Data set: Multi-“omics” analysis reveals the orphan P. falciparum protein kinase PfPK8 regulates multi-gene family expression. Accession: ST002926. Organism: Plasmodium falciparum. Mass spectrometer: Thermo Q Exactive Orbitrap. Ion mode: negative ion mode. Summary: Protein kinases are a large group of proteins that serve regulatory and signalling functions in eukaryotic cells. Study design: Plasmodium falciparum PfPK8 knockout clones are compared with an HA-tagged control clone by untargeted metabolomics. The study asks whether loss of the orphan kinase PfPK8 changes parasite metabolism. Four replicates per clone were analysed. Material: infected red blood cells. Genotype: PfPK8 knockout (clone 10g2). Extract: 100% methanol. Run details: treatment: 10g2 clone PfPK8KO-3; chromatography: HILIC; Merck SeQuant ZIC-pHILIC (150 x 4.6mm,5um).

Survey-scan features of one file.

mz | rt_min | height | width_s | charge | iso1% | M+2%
131.035 | 14.35 | 1.3e5 | 38 | - | - | -
348.092 | 14.35 | 8.7e4 | 7 | - | - | -
386.131 | 14.35 | 5.9e4 | 7 | - | - | -
193.050 | 14.35 | 5.6e4 | 22 | - | - | -
299.073 | 14.35 | 5.5e4 | 9 | - | - | -
237.091 | 14.35 | 5.4e4 | 6 | - | - | -
760.514 | 14.36 | 8.6e4 | 12 | - | - | -
328.125 | 14.36 | 7.7e4 | 12 | - | - | -
88.040 | 14.36 | 7.5e4 | 7 | - | - | -
497.093 | 14.36 | 7.5e4 | 6 | - | - | -
532.290 | 14.36 | 5.9e4 | 15 | - | - | -
256.096 | 14.38 | 1.9e5 | 13 | - | - | -
861.552 | 14.38 | 1.3e5 | 29 | - | - | -
197.022 | 14.38 | 9.6e4 | 11 | - | - | -
325.184 | 14.38 | 7.3e4 | 7 | - | - | -
314.136 | 14.39 | 4.7e5 | 10 | 1 | 14 | -
835.535 | 14.39 | 1.2e5 | 31 | - | - | -
865.574 | 14.39 | 9.1e4 | 30 | - | - | -
245.971 | 14.39 | 7.8e4 | 5 | - | - | -
133.014 | 14.39 | 7.6e4 | 7 | - | - | -
891.609 | 14.39 | 7.5e4 | 15 | - | - | -
714.510 | 14.39 | 6.6e4 | 17 | - | - | -
484.113 | 14.39 | 6.3e4 | 11 | - | - | -
611.146 | 14.39 | 6.2e4 | 5 | - | - | -
350.121 | 14.41 | 2.6e5 | 8 | - | - | -
112.993 | 14.41 | 2.2e5 | 24 | - | - | -
128.044 | 14.41 | 1.3e5 | 9 | - | - | -
372.103 | 14.41 | 8.3e4 | 8 | - | - | -
353.037 | 14.41 | 6.1e4 | 10 | - | - | -
183.970 | 14.41 | 5.9e4 | 12 | - | - | -
357.178 | 14.41 | 5.4e4 | 10 | - | - | -
112.977 | 14.42 | 2.3e5 | 22 | - | - | -
147.037 | 14.42 | 1.4e5 | 11 | - | - | -
386.238 | 14.42 | 1.3e5 | 33 | - | - | -
572.183 | 14.42 | 1.0e5 | 9 | - | - | -
571.085 | 14.42 | 6.0e4 | 5 | - | - | -
282.109 | 14.42 | 5.9e4 | 5 | - | - | -
258.134 | 14.42 | 5.7e4 | 24 | - | - | -
329.112 | 14.44 | 2.7e5 | 16 | - | - | -
357.134 | 14.44 | 1.9e5 | 13 | - | - | -
119.054 | 14.44 | 1.2e5 | 12 | - | - | -
147.043 | 14.45 | 4.7e5 | 13 | - | - | -
370.234 | 14.45 | 1.3e5 | 25 | - | - | -
592.065 | 14.45 | 8.7e4 | 10 | - | - | -
214.036 | 14.45 | 6.7e4 | 7 | - | - | -
173.045 | 14.45 | 6.6e4 | 11 | - | - | -
331.056 | 14.47 | 4.0e5 | 13 | - | - | -
217.083 | 14.47 | 3.5e5 | 11 | - | - | -
205.160 | 14.47 | 1.3e5 | 74 | - | - | -
504.197 | 14.47 | 1.2e5 | 7 | - | - | -
244.023 | 14.47 | 8.6e4 | 14 | - | - | -
132.868 | 14.47 | 8.0e4 | 15 | - | - | -
134.865 | 14.47 | 7.6e4 | 7 | - | - | -
571.237 | 14.48 | 2.1e5 | 12 | 1 | 30 | -
301.966 | 14.48 | 2.0e5 | 12 | - | - | -
476.165 | 14.48 | 1.6e5 | 14 | - | - | -
247.066 | 14.48 | 1.5e5 | 8 | - | - | -
260.089 | 14.48 | 1.3e5 | 13 | - | - | -
129.019 | 14.48 | 1.3e5 | 17 | - | - | -
441.041 | 14.48 | 9.5e4 | 9 | - | - | -
554.179 | 14.48 | 8.7e4 | 7 | - | - | -
96.960 | 14.48 | 8.4e4 | 6 | - | - | -
500.089 | 14.48 | 7.9e4 | 5 | - | - | -
242.078 | 14.48 | 7.4e4 | 8 | - | - | -
142.051 | 14.48 | 6.5e4 | 11 | - | - | -
114.990 | 14.48 | 6.3e4 | 23 | - | - | -
599.385 | 14.50 | 3.5e5 | 16 | 1 | 18 | -
570.084 | 14.50 | 2.9e5 | 9 | - | - | -
185.112 | 14.50 | 1.6e5 | 85 | - | - | -
257.151 | 14.50 | 1.2e5 | 34 | - | - | -
718.531 | 14.50 | 7.6e4 | 17 | - | - | -
176.936 | 14.50 | 7.6e4 | 14 | - | - | -
311.169 | 14.50 | 7.2e4 | 29 | - | - | -
416.130 | 14.52 | 2.1e5 | 9 | 1 | 19 | -
495.194 | 14.52 | 1.6e5 | 7 | 1 | 36 | -
337.064 | 14.52 | 1.6e5 | 15 | - | - | -
184.002 | 14.52 | 1.2e5 | 21 | - | - | -
375.116 | 14.52 | 9.7e4 | 13 | - | - | -
288.084 | 14.53 | 1.7e5 | 10 | - | - | -
269.076 | 14.53 | 1.6e5 | 10 | - | - | -
146.072 | 14.53 | 1.5e5 | 7 | - | - | -
202.036 | 14.53 | 1.2e5 | 8 | - | - | -
671.131 | 14.53 | 1.0e5 | 6 | - | - | -
836.540 | 14.53 | 9.2e4 | 13 | - | - | -
517.176 | 14.53 | 7.6e4 | 5 | - | - | -
128.046 | 14.53 | 7.5e4 | 17 | - | - | -
576.161 | 14.53 | 5.9e4 | 4 | - | - | -
188.068 | 14.55 | 4.2e5 | 11 | - | - | -
453.103 | 14.55 | 1.4e5 | 8 | - | - | -
171.041 | 14.55 | 9.8e4 | 22 | - | - | -
247.104 | 14.55 | 7.4e4 | 7 | - | - | -
185.093 | 14.55 | 7.1e4 | 14 | - | - | -
228.051 | 14.55 | 6.2e4 | 8 | - | - | -
103.999 | 14.55 | 5.5e4 | 23 | - | - | -
359.133 | 14.55 | 5.4e4 | 5 | - | - | -
130.062 | 14.56 | 1.3e5 | 10 | - | - | -
558.065 | 14.56 | 1.0e5 | 12 | - | - | -
230.086 | 14.56 | 8.8e4 | 14 | - | - | -
430.160 | 14.56 | 6.6e4 | 16 | - | - | -
474.184 | 14.56 | 6.5e4 | 11 | - | - | -
